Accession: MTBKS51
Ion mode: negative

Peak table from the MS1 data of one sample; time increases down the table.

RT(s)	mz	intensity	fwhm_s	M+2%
1043	1267.929	3.1e1	7	-
1043	1129.837	4.7e1	7	-
1043	831.623	4.2e1	4	-
1043	686.505	3.0e1	5	-
1043	1100.844	3.0e1	5	-
1043	1124.879	2.7e1	5	-
1043	628.456	2.0e1	5	-
1044	985.803	4.7e1	4	-
1044	1197.887	4.5e1	3	-
1044	1338.003	3.7e1	15	-
1044	953.774	3.5e1	6	-
1044	182.992	1.7e1	5	-
1044	1161.856	5.7e1	6	-
1044	1104.854	4.3e1	5	-
1044	1283.941	3.6e1	11	-
1044	713.181	2.9e1	7	-
1044	913.684	2.8e1	5	-
1044	1339.028	2.7e1	5	-
1045	968.788	5.6e1	13	-
1045	1049.799	5.3e1	8	-
1045	691.531	4.4e1	3	-
1045	1212.910	4.2e1	3	-
1045	627.457	3.2e1	6	-
1045	577.449	3.2e1	4	-
1045	713.527	3.2e1	5	-
1045	1151.826	2.9e1	4	-
1045	1144.868	2.6e1	7	-
1045	1043.777	2.3e1	5	-
1045	438.342	1.7e1	4	-
1045	1131.832	5.1e1	6	-
1045	1093.846	3.7e1	12	-
1045	1085.821	3.3e1	7	-
1045	1128.847	2.6e1	8	-
1045	1311.970	1.8e1	5	-
1045	125.932	1.7e1	3	-
1046	903.674	5.7e1	9	-
1046	1118.848	5.5e1	8	-
1046	134.899	5.4e1	6	-
1046	909.721	5.2e1	14	-
1046	1102.842	4.9e1	6	-
1046	1195.878	4.7e1	15	-
1046	1063.790	4.0e1	5	-
1046	711.493	3.8e1	5	-
1046	1064.768	3.3e1	6	-
1046	1296.921	3.3e1	7	-
1046	1268.929	3.2e1	8	-
1046	1005.770	3.0e1	4	-
1046	1171.813	2.7e1	4	-
1046	1139.831	2.5e1	3	-
1046	770.442	1.9e1	4	-
1046	543.444	1.5e1	3	-
1046	917.683	5.6e1	7	-
1046	1117.869	5.0e1	5	-
1046	1087.801	3.6e1	4	-
1046	801.607	2.8e1	6	-
1046	1323.987	1.8e1	4	-
1047	1225.899	4.4e1	9	-
1047	325.184	2.7e1	5	-
1047	1225.922	4.2e1	4	-
1047	1145.848	4.1e1	8	-
1047	681.537	2.9e1	4	-
1047	1223.896	2.5e1	8	-
1047	102.934	1.3e1	4	-
1048	983.788	4.1e1	5	-
1048	1130.855	3.4e1	6	-
1048	925.218	2.5e1	6	-
1048	985.795	3.8e1	3	-
1048	1239.919	3.3e1	5	-
1048	943.702	3.2e1	11	-
1048	920.692	3.1e1	6	-
1048	1228.887	2.0e1	8	-
1048	1059.801	1.5e1	3	-
1049	1161.886	5.5e1	13	-
1049	1162.861	4.7e1	7	-
1049	1160.837	2.2e1	5	-
1049	1237.906	2.1e1	6	-
1049	927.679	1.8e1	4	-
1049	1102.825	5.0e1	6	-
1049	1142.860	4.3e1	5	-
1049	1212.895	4.2e1	10	-
1049	711.515	3.4e1	5	-
1049	1196.878	3.2e1	8	-
1049	760.591	2.9e1	3	-
1049	984.791	2.6e1	4	-
1049	713.166	2.1e1	5	-
1049	1221.843	1.9e1	5	-
1049	1354.996	1.8e1	3	-
1050	917.691	5.6e1	7	-
1050	1104.845	4.2e1	3	-
1050	199.854	4.2e1	8	-
1050	1296.942	3.6e1	6	-
1050	719.501	2.9e1	7	-
1050	1175.872	2.6e1	4	-
1050	925.239	2.5e1	4	-
1050	991.765	2.3e1	7	-
1050	707.471	2.0e1	4	-
1050	1279.917	1.9e1	4	-
1050	727.521	1.6e1	3	-
1050	909.742	5.4e1	5	-
1051	134.898	5.8e1	4	-
